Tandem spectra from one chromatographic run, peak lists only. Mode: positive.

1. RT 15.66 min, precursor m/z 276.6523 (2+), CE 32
<peaks>
[57.0703, 66]
[71.0856, 65]
[85.1011, 30]
[86.0958, 33]
[95.0856, 33]
[104.1069, 53]
[150.0492, 32]
[184.0724, 50]
[208.8844, 36]
[240.0992, 31]
[256.0126, 91]
[257.0069, 35]
[312.0307, 42]
[314.0313, 100]
</peaks>

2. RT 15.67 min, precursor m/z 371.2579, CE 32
<peaks>
[73.0473, 33]
[91.0573, 19]
[202.8743, 29]
[210.0768, 18]
[218.8682, 23]
[220.8832, 23]
[285.0106, 36]
[304.9420, 29]
[310.9330, 28]
[312.2981, 100]
[322.9543, 43]
[353.2446, 22]
[355.0708, 21]
[371.2622, 96]
</peaks>

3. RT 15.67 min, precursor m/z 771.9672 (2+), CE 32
<peaks>
[124.9999, 7]
[184.0735, 100]
[185.0771, 6]
[282.0096, 8]
[478.3293, 20]
[494.2307, 4]
[496.3435, 65]
[497.3459, 16]
[550.2598, 8]
[552.2609, 15]
[653.3586, 7]
[654.3644, 5]
[655.3609, 8]
[1047.5918, 12]
</peaks>

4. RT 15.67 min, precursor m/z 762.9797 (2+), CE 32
<peaks>
[105.1105, 14]
[184.0734, 31]
[240.0991, 8]
[313.2751, 11]
[449.1981, 8]
[478.3347, 32]
[485.7766, 15]
[496.3409, 8]
[515.3135, 83]
[515.8132, 22]
[762.9832, 100]
[926.5203, 28]
[1421.8492, 40]
[1422.8473, 15]
</peaks>

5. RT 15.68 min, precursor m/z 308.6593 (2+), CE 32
<peaks>
[57.0702, 26]
[71.0856, 24]
[81.0699, 14]
[85.1013, 16]
[95.0857, 22]
[109.1013, 13]
[239.2371, 17]
[240.0996, 41]
[256.0249, 51]
[258.0036, 16]
[276.6334, 19]
[312.0173, 14]
[314.0298, 100]
[332.0402, 26]
</peaks>

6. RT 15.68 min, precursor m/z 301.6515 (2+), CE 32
<peaks>
[58.0654, 10]
[59.0733, 12]
[86.0967, 20]
[104.1071, 18]
[184.0741, 15]
[227.9477, 11]
[231.1059, 9]
[240.0997, 13]
[256.0094, 17]
[269.6445, 26]
[270.1457, 13]
[287.0229, 100]
[288.0262, 14]
[314.0288, 25]
</peaks>

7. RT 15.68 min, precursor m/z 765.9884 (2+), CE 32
<peaks>
[146.9818, 19]
[184.0735, 13]
[313.2738, 12]
[459.2484, 90]
[460.2516, 16]
[478.3293, 25]
[479.3350, 5]
[496.3390, 7]
[518.3216, 100]
[519.3251, 23]
[558.2717, 4]
[569.8474, 7]
[661.3682, 6]
[1013.6588, 9]
</peaks>

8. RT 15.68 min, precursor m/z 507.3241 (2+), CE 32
<peaks>
[86.0965, 16]
[104.1071, 100]
[195.0582, 6]
[204.0632, 5]
[240.0990, 6]
[313.2730, 5]
[342.1862, 6]
[351.1926, 4]
[462.2827, 5]
[478.3290, 22]
[480.2913, 8]
[498.3192, 9]
[507.3286, 43]
[518.3077, 4]
</peaks>

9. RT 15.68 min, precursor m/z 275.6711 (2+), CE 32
<peaks>
[57.0703, 36]
[71.0856, 33]
[95.0850, 29]
[104.1069, 31]
[140.5439, 32]
[149.5488, 43]
[156.0198, 27]
[156.5178, 31]
[237.9913, 30]
[252.9550, 20]
[256.0035, 100]
[266.6282, 21]
[312.0303, 58]
[330.0382, 34]
</peaks>

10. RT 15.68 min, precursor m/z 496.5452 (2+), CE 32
<peaks>
[86.0965, 12]
[104.1071, 69]
[124.9999, 6]
[184.0736, 100]
[478.3302, 11]
</peaks>

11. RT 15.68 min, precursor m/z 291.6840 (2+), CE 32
<peaks>
[57.0702, 48]
[71.0856, 37]
[95.0856, 32]
[104.1071, 37]
[140.5434, 29]
[149.5487, 54]
[156.0200, 26]
[156.5189, 30]
[237.9926, 34]
[256.0030, 100]
[266.6280, 35]
[275.6333, 58]
[312.0292, 74]
[330.0402, 43]
</peaks>

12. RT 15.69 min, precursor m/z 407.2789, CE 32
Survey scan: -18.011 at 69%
<peaks>
[67.0550, 64]
[69.0704, 55]
[71.0860, 48]
[95.0852, 57]
[99.0443, 44]
[104.1067, 46]
[107.0848, 51]
[109.1017, 66]
[127.0397, 42]
[135.1177, 53]
[302.8094, 57]
[317.2471, 50]
[371.2551, 100]
[389.2650, 64]
</peaks>

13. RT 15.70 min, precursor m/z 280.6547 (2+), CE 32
<peaks>
[86.0964, 24]
[104.1071, 42]
[120.5194, 16]
[125.0002, 16]
[129.5246, 44]
[148.5322, 71]
[157.5376, 53]
[181.0256, 14]
[184.0739, 45]
[240.0996, 86]
[271.6500, 19]
[280.6549, 100]
[321.2101, 80]
[339.2205, 50]
</peaks>

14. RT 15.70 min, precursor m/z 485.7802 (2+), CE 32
<peaks>
[83.0856, 6]
[86.0963, 11]
[95.0857, 9]
[104.1071, 21]
[146.9818, 100]
[184.0735, 24]
[239.2376, 7]
[240.0987, 10]
[339.2894, 36]
[478.3291, 30]
[479.3333, 8]
[485.7819, 13]
[496.3553, 7]
[552.2610, 8]
</peaks>

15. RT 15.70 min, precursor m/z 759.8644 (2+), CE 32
<peaks>
[291.8047, 6]
[303.8060, 5]
[405.8743, 11]
[435.9213, 10]
[439.9154, 26]
[453.9304, 11]
[584.8937, 8]
[596.8975, 17]
[597.9010, 9]
[598.8911, 100]
[599.8914, 33]
[600.8913, 7]
[757.8670, 18]
[920.8357, 12]
</peaks>

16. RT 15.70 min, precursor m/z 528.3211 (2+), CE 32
<peaks>
[86.0965, 100]
[93.0702, 7]
[95.0855, 5]
[104.1070, 51]
[124.9999, 31]
[163.0156, 41]
[181.0260, 9]
[184.0734, 28]
[240.0997, 7]
[271.9829, 10]
[387.2887, 11]
[469.2721, 26]
[510.2092, 6]
[546.3557, 6]
</peaks>

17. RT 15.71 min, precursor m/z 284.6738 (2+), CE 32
<peaks>
[104.1071, 46]
[140.5437, 41]
[148.5322, 42]
[149.0344, 20]
[149.5491, 100]
[150.0495, 19]
[156.5569, 18]
[157.5375, 26]
[184.0733, 22]
[240.0990, 22]
[268.1485, 85]
[268.6500, 21]
[280.0790, 22]
[329.2334, 18]
</peaks>

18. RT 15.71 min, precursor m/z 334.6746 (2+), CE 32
<peaks>
[81.0698, 35]
[86.0966, 71]
[95.0854, 35]
[99.0807, 81]
[104.1075, 59]
[161.0114, 65]
[173.0123, 52]
[206.5540, 36]
[240.0998, 52]
[260.9624, 31]
[303.1432, 53]
[314.0283, 42]
[478.3253, 100]
[479.3380, 35]
</peaks>

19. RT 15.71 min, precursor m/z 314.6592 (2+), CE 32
<peaks>
[57.0701, 37]
[71.0858, 29]
[85.1011, 25]
[86.0956, 32]
[95.0854, 21]
[104.1069, 82]
[184.0738, 27]
[254.9569, 48]
[256.0241, 100]
[258.0034, 40]
[272.9894, 39]
[300.0661, 21]
[330.0300, 18]
[332.0374, 22]
</peaks>

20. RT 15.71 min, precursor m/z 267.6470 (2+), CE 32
<peaks>
[56.9653, 9]
[57.0702, 10]
[104.1075, 17]
[112.9916, 17]
[120.5196, 17]
[129.5245, 21]
[148.5323, 100]
[148.5569, 8]
[157.5371, 70]
[164.5448, 9]
[184.0730, 27]
[258.6417, 28]
[267.6467, 44]
[313.2012, 10]
</peaks>

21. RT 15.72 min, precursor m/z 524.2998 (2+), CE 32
<peaks>
[86.0965, 9]
[104.1072, 9]
[125.0002, 5]
[184.0736, 100]
[185.0768, 32]
[186.0782, 12]
</peaks>

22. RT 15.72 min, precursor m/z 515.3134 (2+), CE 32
<peaks>
[86.0960, 13]
[104.1072, 100]
[184.0733, 14]
[240.0978, 5]
[292.6520, 4]
[302.7878, 4]
[478.3265, 12]
[485.7704, 7]
</peaks>

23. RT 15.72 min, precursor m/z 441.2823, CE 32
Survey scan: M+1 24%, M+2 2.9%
<peaks>
[423.2743, 1]
[441.2823, 100]
</peaks>

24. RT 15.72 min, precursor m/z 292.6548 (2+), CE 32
<peaks>
[86.0965, 11]
[104.1072, 24]
[112.9910, 15]
[120.5194, 14]
[129.5250, 10]
[148.5323, 64]
[157.5377, 30]
[184.0735, 29]
[240.0994, 22]
[255.6364, 11]
[283.6501, 19]
[292.6548, 100]
[345.2109, 31]
[481.2023, 9]
</peaks>

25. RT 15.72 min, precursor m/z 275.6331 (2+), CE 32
<peaks>
[57.0700, 67]
[71.0853, 53]
[85.1012, 33]
[89.0595, 47]
[95.0857, 25]
[104.1070, 44]
[107.0704, 63]
[149.5497, 39]
[184.0747, 26]
[220.8816, 39]
[252.9552, 23]
[256.0045, 100]
[312.0337, 37]
[330.0441, 30]
</peaks>

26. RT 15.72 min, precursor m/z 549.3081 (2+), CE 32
<peaks>
[86.0964, 20]
[104.1070, 92]
[105.1107, 24]
[106.1123, 7]
[124.9998, 9]
[184.0734, 100]
[185.0767, 35]
[186.0780, 28]
[478.3267, 5]
[496.3531, 7]
[530.3513, 6]
[531.3536, 7]
[546.3560, 6]
[552.2571, 6]
</peaks>

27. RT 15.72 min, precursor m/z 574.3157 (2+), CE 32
<peaks>
[86.0965, 21]
[104.1071, 100]
[105.1107, 6]
[125.0001, 8]
[184.0736, 81]
[361.1815, 7]
[528.3459, 19]
[529.3474, 8]
[546.3585, 38]
[547.3664, 11]
[600.2740, 6]
[601.2775, 7]
[602.2750, 15]
[603.2756, 6]
</peaks>

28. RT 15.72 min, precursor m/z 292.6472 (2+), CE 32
<peaks>
[86.0963, 15]
[104.1070, 38]
[112.9911, 20]
[120.5189, 19]
[129.5246, 21]
[148.5323, 100]
[157.5376, 52]
[184.0735, 43]
[240.0995, 30]
[255.6364, 15]
[283.6494, 30]
[345.2103, 48]
[346.2121, 10]
[481.2067, 11]
</peaks>

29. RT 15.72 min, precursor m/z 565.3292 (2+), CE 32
<peaks>
[86.0965, 11]
[104.1070, 100]
[184.0733, 8]
[345.2094, 12]
[481.2039, 7]
[528.3496, 11]
[535.7932, 7]
[565.3308, 45]
</peaks>

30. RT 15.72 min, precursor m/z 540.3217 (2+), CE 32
<peaks>
[86.0965, 11]
[104.1071, 100]
[184.0734, 7]
[240.0974, 4]
[276.1196, 10]
[345.2103, 5]
[478.3331, 5]
[510.7839, 7]
[528.3471, 5]
[540.3285, 52]
</peaks>

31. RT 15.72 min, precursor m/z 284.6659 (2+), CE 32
<peaks>
[93.0704, 10]
[104.1071, 38]
[140.5433, 40]
[148.5323, 15]
[149.5490, 100]
[150.0500, 17]
[156.5564, 19]
[157.5371, 10]
[184.0728, 11]
[240.0991, 18]
[268.1488, 30]
[280.0788, 22]
[284.6663, 38]
[329.2324, 17]
</peaks>

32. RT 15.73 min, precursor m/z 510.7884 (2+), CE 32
<peaks>
[86.0965, 7]
[104.1071, 11]
[125.0004, 5]
[146.9820, 14]
[184.0736, 100]
[301.1440, 5]
[301.6414, 4]
[546.3568, 5]
</peaks>

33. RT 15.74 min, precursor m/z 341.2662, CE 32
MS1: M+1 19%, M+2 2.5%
<peaks>
[307.1357, 1]
[309.1507, 4]
[327.1590, 2]
[341.2664, 100]
</peaks>

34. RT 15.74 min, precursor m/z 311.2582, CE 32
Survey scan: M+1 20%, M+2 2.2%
<peaks>
[55.0545, 6]
[57.0339, 6]
[57.0703, 5]
[67.0544, 5]
[69.0700, 12]
[81.0699, 10]
[83.0857, 12]
[95.0855, 10]
[97.1014, 8]
[109.1020, 5]
[121.1014, 10]
[135.1168, 7]
[237.2209, 4]
[311.2608, 100]
</peaks>

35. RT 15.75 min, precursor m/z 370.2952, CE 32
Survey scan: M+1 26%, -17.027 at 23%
<peaks>
[57.0699, 9]
[68.0497, 52]
[86.0602, 16]
[95.0856, 6]
[106.0497, 10]
[114.0551, 65]
[132.0655, 70]
[202.8725, 7]
[218.8682, 6]
[304.9406, 9]
[310.9272, 5]
[311.2940, 100]
[322.9522, 11]
[338.2068, 5]
</peaks>

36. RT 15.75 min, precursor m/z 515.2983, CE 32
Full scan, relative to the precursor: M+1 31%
<peaks>
[104.1068, 2]
[128.8356, 1]
[184.0729, 1]
[515.2975, 100]
</peaks>

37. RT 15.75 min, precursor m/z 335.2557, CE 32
<peaks>
[67.0547, 3]
[81.0698, 7]
[86.0960, 3]
[91.0541, 3]
[95.0858, 5]
[99.0798, 4]
[109.1011, 4]
[123.1169, 3]
[161.0103, 2]
[184.0712, 2]
[303.1407, 6]
[303.2262, 3]
[331.1376, 2]
[335.2602, 100]
</peaks>

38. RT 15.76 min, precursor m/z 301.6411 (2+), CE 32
<peaks>
[86.0965, 33]
[93.0695, 10]
[95.0853, 9]
[104.1071, 49]
[124.9991, 10]
[140.9830, 9]
[157.0161, 10]
[165.0208, 11]
[181.0235, 9]
[184.0732, 100]
[240.0990, 39]
[292.1391, 30]
[294.1084, 14]
[314.0312, 9]
</peaks>

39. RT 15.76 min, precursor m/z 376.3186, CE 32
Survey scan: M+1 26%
<peaks>
[94.0723, 1]
[94.0867, 1]
[376.3195, 100]
</peaks>

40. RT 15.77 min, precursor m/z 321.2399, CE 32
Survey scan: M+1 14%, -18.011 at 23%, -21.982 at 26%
<peaks>
[67.0546, 2]
[81.0707, 3]
[95.0860, 3]
[109.1018, 2]
[163.0075, 2]
[204.8748, 4]
[206.8892, 4]
[220.8748, 3]
[222.8848, 5]
[289.1796, 3]
[302.7757, 3]
[306.9458, 4]
[314.7626, 2]
[321.2425, 100]
</peaks>

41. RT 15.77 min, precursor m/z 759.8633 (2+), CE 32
<peaks>
[291.8051, 7]
[405.8739, 12]
[435.9219, 11]
[439.9159, 25]
[440.9189, 6]
[453.9298, 12]
[584.9011, 7]
[596.8958, 8]
[598.8906, 100]
[599.8921, 36]
[600.8900, 12]
[757.8646, 18]
[920.8393, 11]
[921.8247, 6]
</peaks>

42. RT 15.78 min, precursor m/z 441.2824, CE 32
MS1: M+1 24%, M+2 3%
<peaks>
[441.2824, 100]
</peaks>

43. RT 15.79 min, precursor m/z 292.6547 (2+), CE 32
<peaks>
[81.0702, 25]
[95.0858, 33]
[104.1072, 42]
[148.5325, 60]
[157.5378, 42]
[184.0741, 45]
[202.8732, 62]
[218.8691, 47]
[219.8746, 40]
[220.8828, 90]
[240.1013, 49]
[292.6553, 100]
[296.9537, 38]
[345.2113, 46]
</peaks>

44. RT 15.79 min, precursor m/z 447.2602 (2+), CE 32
<peaks>
[71.0856, 29]
[81.0700, 17]
[83.0859, 12]
[85.1012, 20]
[95.0855, 33]
[109.1016, 17]
[176.9694, 100]
[188.9711, 19]
[218.9807, 12]
[236.9906, 37]
[239.2376, 20]
[297.0099, 17]
[355.1764, 20]
[415.1992, 23]
</peaks>

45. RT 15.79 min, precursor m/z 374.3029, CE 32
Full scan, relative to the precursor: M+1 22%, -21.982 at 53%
<peaks>
[374.3029, 100]
</peaks>

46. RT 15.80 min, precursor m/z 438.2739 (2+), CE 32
<peaks>
[71.0856, 8]
[95.0857, 6]
[158.9973, 13]
[229.1275, 15]
[301.1495, 6]
[309.2104, 9]
[313.2032, 6]
[327.2196, 6]
[337.2063, 9]
[355.2149, 6]
[369.2313, 9]
[408.2657, 7]
[429.2697, 14]
[438.2736, 100]
</peaks>

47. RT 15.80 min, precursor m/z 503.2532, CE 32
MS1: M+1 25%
<peaks>
[84.9598, 32]
[98.9754, 30]
[144.9810, 37]
[162.9916, 9]
[264.9999, 12]
[295.1954, 12]
[309.2110, 58]
[313.2055, 18]
[327.2197, 61]
[337.2049, 73]
[355.2153, 57]
[369.2313, 59]
[383.2106, 100]
[397.2257, 16]
</peaks>

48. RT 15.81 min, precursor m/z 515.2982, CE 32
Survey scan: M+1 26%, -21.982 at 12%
<peaks>
[86.0965, 1]
[104.1070, 2]
[184.0729, 2]
[240.0990, 1]
[387.2271, 1]
[515.2963, 100]
</peaks>

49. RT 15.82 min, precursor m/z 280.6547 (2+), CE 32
<peaks>
[86.0964, 12]
[104.1070, 32]
[112.9911, 16]
[120.5191, 12]
[129.5246, 32]
[148.5322, 96]
[157.5376, 63]
[164.5450, 13]
[184.0734, 38]
[240.0993, 21]
[271.6493, 21]
[280.6547, 100]
[321.2098, 21]
[339.2209, 13]
</peaks>

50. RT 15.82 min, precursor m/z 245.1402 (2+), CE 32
<peaks>
[95.0855, 31]
[98.9752, 37]
[121.1019, 29]
[133.1016, 41]
[147.1176, 28]
[158.9961, 25]
[161.1330, 40]
[198.9698, 28]
[201.0246, 100]
[215.0384, 29]
[218.8673, 72]
[220.8838, 57]
[231.0362, 95]
[245.1412, 39]
</peaks>

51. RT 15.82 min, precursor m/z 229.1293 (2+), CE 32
<peaks>
[81.0696, 38]
[95.5320, 35]
[98.6126, 35]
[136.9538, 70]
[145.1028, 37]
[147.0845, 36]
[182.9403, 57]
[185.0287, 45]
[196.9571, 100]
[200.9548, 47]
[202.7481, 33]
[215.0396, 90]
[218.8679, 64]
[266.3450, 37]
</peaks>

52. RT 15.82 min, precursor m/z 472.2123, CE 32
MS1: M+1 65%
<peaks>
[83.0859, 17]
[144.9594, 31]
[157.9666, 18]
[169.9657, 15]
[173.9606, 77]
[176.9693, 23]
[184.0745, 22]
[185.9630, 20]
[197.9598, 20]
[215.9704, 100]
[233.9812, 26]
[265.1584, 15]
[341.2689, 36]
[461.8958, 16]
</peaks>

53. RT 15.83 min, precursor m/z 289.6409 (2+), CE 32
<peaks>
[86.0963, 22]
[95.0861, 11]
[104.1071, 30]
[125.0014, 15]
[181.0236, 12]
[184.0737, 31]
[185.0120, 10]
[240.0997, 100]
[241.1035, 11]
[256.0246, 19]
[280.1368, 18]
[314.0285, 27]
[338.1837, 10]
[340.1834, 13]
</peaks>

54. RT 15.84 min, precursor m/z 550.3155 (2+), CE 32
<peaks>
[86.0965, 25]
[104.1071, 100]
[105.1107, 7]
[125.0001, 7]
[184.0735, 88]
[282.0055, 12]
[504.3461, 29]
[505.3508, 12]
[522.3665, 37]
[523.3754, 9]
[576.2754, 6]
[577.2791, 7]
[578.2756, 25]
[579.2770, 9]
</peaks>

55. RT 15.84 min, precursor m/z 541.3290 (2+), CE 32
<peaks>
[86.0965, 10]
[104.1071, 100]
[184.0732, 4]
[504.3503, 11]
[511.7938, 8]
[541.3298, 40]
</peaks>

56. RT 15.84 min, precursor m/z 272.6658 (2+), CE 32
<peaks>
[57.0700, 11]
[104.1070, 33]
[140.5434, 39]
[149.5488, 100]
[150.0497, 19]
[156.5568, 20]
[184.0739, 8]
[201.8660, 11]
[202.8735, 17]
[218.8683, 21]
[219.8764, 12]
[220.8836, 40]
[272.6632, 14]
[280.0776, 19]
</peaks>

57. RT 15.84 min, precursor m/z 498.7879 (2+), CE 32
<peaks>
[86.0964, 18]
[104.1071, 67]
[174.9676, 13]
[176.9695, 30]
[184.0735, 100]
[240.0994, 22]
[288.6403, 11]
[289.1424, 12]
[289.6412, 17]
[355.1786, 22]
[415.1980, 13]
[504.3449, 21]
[522.3560, 49]
[523.3613, 12]
</peaks>

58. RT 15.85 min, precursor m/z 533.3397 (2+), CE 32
<peaks>
[86.0965, 17]
[104.1071, 100]
[195.0580, 6]
[204.0637, 6]
[240.1005, 6]
[339.2910, 4]
[355.1939, 7]
[488.2991, 9]
[504.3436, 22]
[524.3362, 5]
[533.3444, 38]
[544.3231, 5]
</peaks>

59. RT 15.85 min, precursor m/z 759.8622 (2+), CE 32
<peaks>
[291.8029, 6]
[405.8732, 10]
[435.9200, 11]
[439.9157, 25]
[453.9267, 11]
[584.8992, 8]
[596.8985, 7]
[598.8912, 100]
[599.8914, 33]
[600.8943, 12]
[757.8670, 19]
[759.8589, 6]
[920.8357, 12]
[921.8252, 7]
</peaks>

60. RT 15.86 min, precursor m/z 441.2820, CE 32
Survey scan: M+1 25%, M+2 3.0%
<peaks>
[441.2823, 100]
</peaks>

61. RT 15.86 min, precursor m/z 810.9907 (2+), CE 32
<peaks>
[125.0001, 8]
[184.0736, 100]
[282.0131, 6]
[504.3448, 19]
[505.3534, 5]
[522.3581, 70]
[523.3622, 17]
[576.2748, 10]
[578.2767, 11]
[679.3751, 8]
[680.3777, 6]
[681.3734, 7]
[1099.6252, 12]
[1100.5837, 5]
</peaks>

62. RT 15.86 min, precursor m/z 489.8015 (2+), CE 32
<peaks>
[104.1071, 29]
[148.5321, 44]
[157.5374, 24]
[184.0735, 27]
[240.0994, 12]
[271.6500, 12]
[280.6548, 100]
[281.1565, 20]
[321.2110, 11]
[337.2058, 11]
[459.7919, 16]
[475.2123, 13]
[489.8016, 57]
[504.3461, 23]
</peaks>

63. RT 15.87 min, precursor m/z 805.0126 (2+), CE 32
<peaks>
[146.9821, 16]
[184.0741, 14]
[339.2901, 9]
[485.2646, 89]
[486.2697, 16]
[504.3463, 12]
[522.3585, 8]
[544.1466, 4]
[544.3381, 100]
[545.3416, 22]
[1065.6702, 9]
[1066.6851, 6]
</peaks>

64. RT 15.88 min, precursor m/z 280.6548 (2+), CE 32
<peaks>
[86.0958, 9]
[104.1072, 22]
[111.5144, 10]
[112.9913, 18]
[120.5189, 22]
[129.5246, 17]
[148.5322, 100]
[157.5377, 54]
[184.0737, 32]
[240.1003, 12]
[271.6490, 20]
[272.1512, 7]
[280.6547, 97]
[321.2073, 16]
</peaks>

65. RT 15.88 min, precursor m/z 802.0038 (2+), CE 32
<peaks>
[127.0373, 21]
[184.0735, 63]
[475.2035, 19]
[485.2593, 42]
[504.3427, 24]
[522.3548, 28]
[541.3242, 100]
[542.3239, 21]
[544.3376, 45]
[598.8913, 31]
[801.9941, 87]
[978.5486, 35]
[1499.8171, 44]
[1500.8250, 40]
</peaks>

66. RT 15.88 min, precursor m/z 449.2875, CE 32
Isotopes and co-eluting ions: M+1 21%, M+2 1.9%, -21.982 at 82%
<peaks>
[449.2876, 100]
</peaks>

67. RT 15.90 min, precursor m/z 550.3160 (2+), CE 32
<peaks>
[86.0965, 19]
[104.1070, 80]
[125.0001, 9]
[184.0735, 100]
[185.0768, 14]
[282.0056, 8]
[314.0293, 5]
[504.3468, 23]
[505.3522, 9]
[522.3666, 25]
[523.3557, 5]
[576.2738, 5]
[578.2761, 17]
[579.2765, 6]
</peaks>

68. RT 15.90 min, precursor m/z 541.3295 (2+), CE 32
<peaks>
[86.0964, 11]
[104.1071, 100]
[184.0739, 5]
[321.2087, 4]
[504.3493, 10]
[511.7930, 6]
[541.3302, 49]
</peaks>

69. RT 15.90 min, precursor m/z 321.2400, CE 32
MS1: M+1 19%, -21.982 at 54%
<peaks>
[81.0703, 4]
[83.0854, 3]
[95.0856, 6]
[104.1069, 5]
[109.1017, 3]
[184.0732, 4]
[204.8731, 5]
[206.8895, 3]
[220.8711, 4]
[222.8823, 7]
[240.0985, 3]
[289.1791, 3]
[306.9401, 4]
[321.2440, 100]
</peaks>

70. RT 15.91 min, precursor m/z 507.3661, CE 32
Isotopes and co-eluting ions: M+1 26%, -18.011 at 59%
<peaks>
[80.9478, 8]
[86.0973, 5]
[104.1071, 20]
[123.0234, 6]
[184.0741, 9]
[283.1867, 7]
[339.2510, 90]
[507.3673, 100]
</peaks>

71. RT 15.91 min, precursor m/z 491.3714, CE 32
<peaks>
[104.1057, 67]
[122.8324, 100]
[184.0766, 51]
[185.1719, 51]
[223.2300, 52]
[473.3587, 62]
</peaks>

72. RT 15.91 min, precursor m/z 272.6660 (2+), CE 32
<peaks>
[51.9403, 18]
[67.9350, 19]
[104.1075, 33]
[140.5438, 43]
[149.5490, 100]
[156.5578, 20]
[201.8651, 24]
[202.8733, 52]
[203.8829, 19]
[218.8676, 62]
[219.8754, 25]
[220.8844, 100]
[272.6650, 18]
[280.0802, 20]
</peaks>

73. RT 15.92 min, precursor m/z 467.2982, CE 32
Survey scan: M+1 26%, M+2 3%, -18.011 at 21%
<peaks>
[51.9185, 3]
[51.9247, 1]
[185.0419, 1]
[467.2985, 100]
</peaks>

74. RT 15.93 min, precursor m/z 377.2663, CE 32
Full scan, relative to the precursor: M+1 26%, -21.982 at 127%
<peaks>
[81.0692, 2]
[109.1019, 2]
[121.8963, 2]
[202.8713, 1]
[278.9416, 3]
[285.1771, 2]
[296.9563, 3]
[298.9467, 2]
[303.1472, 3]
[321.1595, 2]
[345.1673, 2]
[348.4146, 2]
[349.4131, 7]
[377.2692, 100]
</peaks>

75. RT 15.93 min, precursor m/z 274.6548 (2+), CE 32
<peaks>
[51.9401, 27]
[67.9347, 32]
[145.9664, 27]
[148.5321, 59]
[157.5376, 39]
[202.8721, 44]
[203.8773, 53]
[204.8765, 26]
[218.8676, 50]
[219.8704, 76]
[220.8821, 87]
[221.8843, 100]
[222.8845, 36]
[274.6546, 51]
</peaks>

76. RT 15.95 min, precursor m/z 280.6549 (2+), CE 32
<peaks>
[69.0699, 21]
[81.0697, 20]
[95.0856, 21]
[104.1069, 35]
[129.5242, 26]
[147.1169, 55]
[148.5322, 82]
[157.5376, 50]
[161.1325, 18]
[171.1163, 34]
[184.0736, 26]
[189.1275, 51]
[271.6478, 25]
[280.6551, 100]
</peaks>

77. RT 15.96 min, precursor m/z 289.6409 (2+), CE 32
<peaks>
[57.0704, 29]
[71.0857, 21]
[81.0698, 19]
[86.0962, 26]
[88.0759, 45]
[104.1068, 33]
[106.0864, 100]
[107.0882, 38]
[121.1011, 26]
[184.0734, 54]
[191.1769, 20]
[240.0991, 69]
[271.2296, 61]
[314.0321, 20]
</peaks>

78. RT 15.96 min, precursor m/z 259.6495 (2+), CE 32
<peaks>
[95.0856, 46]
[104.1072, 38]
[105.0703, 42]
[119.0855, 42]
[121.1012, 65]
[129.5248, 52]
[133.1014, 78]
[147.1174, 56]
[161.1334, 96]
[175.1475, 79]
[203.1071, 41]
[215.0397, 77]
[245.0506, 80]
[259.6491, 100]
</peaks>

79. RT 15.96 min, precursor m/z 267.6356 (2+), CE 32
<peaks>
[81.0703, 33]
[83.0857, 23]
[95.0855, 41]
[106.9635, 31]
[109.1015, 32]
[133.1012, 88]
[147.1168, 68]
[157.1018, 38]
[175.1126, 100]
[184.0732, 35]
[209.1186, 32]
[220.9570, 24]
[256.0023, 46]
[285.1738, 94]
</peaks>

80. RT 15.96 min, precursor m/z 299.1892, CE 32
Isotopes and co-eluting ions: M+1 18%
<peaks>
[81.0698, 4]
[95.0853, 4]
[142.9800, 6]
[215.0224, 4]
[229.0020, 5]
[243.0166, 14]
[256.0035, 6]
[257.0289, 8]
[267.1654, 24]
[285.1734, 100]
[299.1926, 12]
</peaks>

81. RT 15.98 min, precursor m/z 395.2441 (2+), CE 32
<peaks>
[67.0544, 69]
[81.0699, 97]
[93.0704, 37]
[95.0857, 100]
[109.1012, 63]
[121.1006, 55]
[123.1173, 49]
[133.1013, 49]
[155.0109, 72]
[243.0128, 49]
[245.2249, 53]
[257.0310, 47]
[263.2365, 77]
[337.2735, 41]
</peaks>

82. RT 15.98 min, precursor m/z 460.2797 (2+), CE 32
<peaks>
[86.0965, 4]
[104.1072, 12]
[145.9980, 4]
[176.9926, 21]
[184.0736, 18]
[335.1670, 14]
[337.2732, 9]
[399.2272, 9]
[417.2379, 100]
[460.2808, 40]
[492.3442, 7]
[510.3596, 7]
</peaks>

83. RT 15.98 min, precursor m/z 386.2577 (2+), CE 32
<peaks>
[67.0544, 9]
[81.0700, 11]
[95.0858, 12]
[119.0850, 6]
[131.0018, 30]
[149.0121, 19]
[163.0952, 14]
[172.1018, 9]
[197.1188, 13]
[209.1193, 100]
[209.6215, 16]
[319.1943, 22]
[343.1949, 24]
[386.2622, 95]
</peaks>

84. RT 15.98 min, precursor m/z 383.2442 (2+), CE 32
<peaks>
[67.0545, 58]
[81.0700, 95]
[95.0857, 96]
[109.1014, 68]
[121.1018, 40]
[123.1168, 44]
[215.0204, 46]
[243.0090, 41]
[245.2260, 69]
[257.0273, 41]
[263.2362, 100]
[335.1660, 56]
[336.1687, 43]
[411.2045, 66]
</peaks>

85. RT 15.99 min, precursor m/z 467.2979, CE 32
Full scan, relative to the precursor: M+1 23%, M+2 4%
<peaks>
[51.9185, 3]
[51.9248, 1]
[467.2985, 100]
</peaks>

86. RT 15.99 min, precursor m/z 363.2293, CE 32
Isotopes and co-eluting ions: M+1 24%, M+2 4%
<peaks>
[363.2289, 100]
</peaks>

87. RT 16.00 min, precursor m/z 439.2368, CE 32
<peaks>
[84.0806, 11]
[155.0101, 6]
[266.2837, 45]
[267.2873, 100]
[284.2953, 20]
[285.2980, 44]
[319.1943, 80]
[337.1950, 28]
[363.1982, 7]
[365.2636, 6]
[379.1916, 16]
[393.2371, 9]
[411.1632, 10]
[421.2926, 30]
</peaks>

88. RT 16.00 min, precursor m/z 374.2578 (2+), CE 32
<peaks>
[67.0544, 24]
[81.0700, 49]
[95.0857, 43]
[109.1014, 39]
[119.0861, 21]
[131.0017, 60]
[149.0127, 48]
[197.1188, 100]
[319.1946, 98]
[337.2042, 21]
[342.0976, 28]
[346.2844, 33]
[356.2706, 90]
[360.1122, 69]
</peaks>

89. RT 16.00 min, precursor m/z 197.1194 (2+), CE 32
<peaks>
[72.9376, 19]
[88.9685, 21]
[98.9865, 14]
[104.9633, 51]
[106.9445, 22]
[108.9592, 18]
[132.9584, 98]
[136.9541, 100]
[141.0547, 24]
[150.9688, 93]
[179.1078, 15]
[181.1119, 56]
[190.1167, 14]
[197.1198, 47]
</peaks>

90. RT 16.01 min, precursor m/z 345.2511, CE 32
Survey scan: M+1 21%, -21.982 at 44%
<peaks>
[260.9320, 1]
[278.9440, 1]
[302.2418, 1]
[345.2514, 100]
</peaks>

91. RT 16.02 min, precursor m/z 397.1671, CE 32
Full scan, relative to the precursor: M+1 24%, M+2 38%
<peaks>
[194.9960, 8]
[209.0111, 13]
[219.0322, 7]
[221.0090, 14]
[231.0347, 13]
[233.0504, 18]
[235.0264, 18]
[237.0446, 22]
[247.0282, 8]
[249.0426, 44]
[251.0600, 62]
[265.0350, 41]
[341.1050, 14]
[397.1672, 100]
</peaks>

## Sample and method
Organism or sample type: Homo sapiens
Acquired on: Thermo Q Exactive HF-X Orbitrap
Run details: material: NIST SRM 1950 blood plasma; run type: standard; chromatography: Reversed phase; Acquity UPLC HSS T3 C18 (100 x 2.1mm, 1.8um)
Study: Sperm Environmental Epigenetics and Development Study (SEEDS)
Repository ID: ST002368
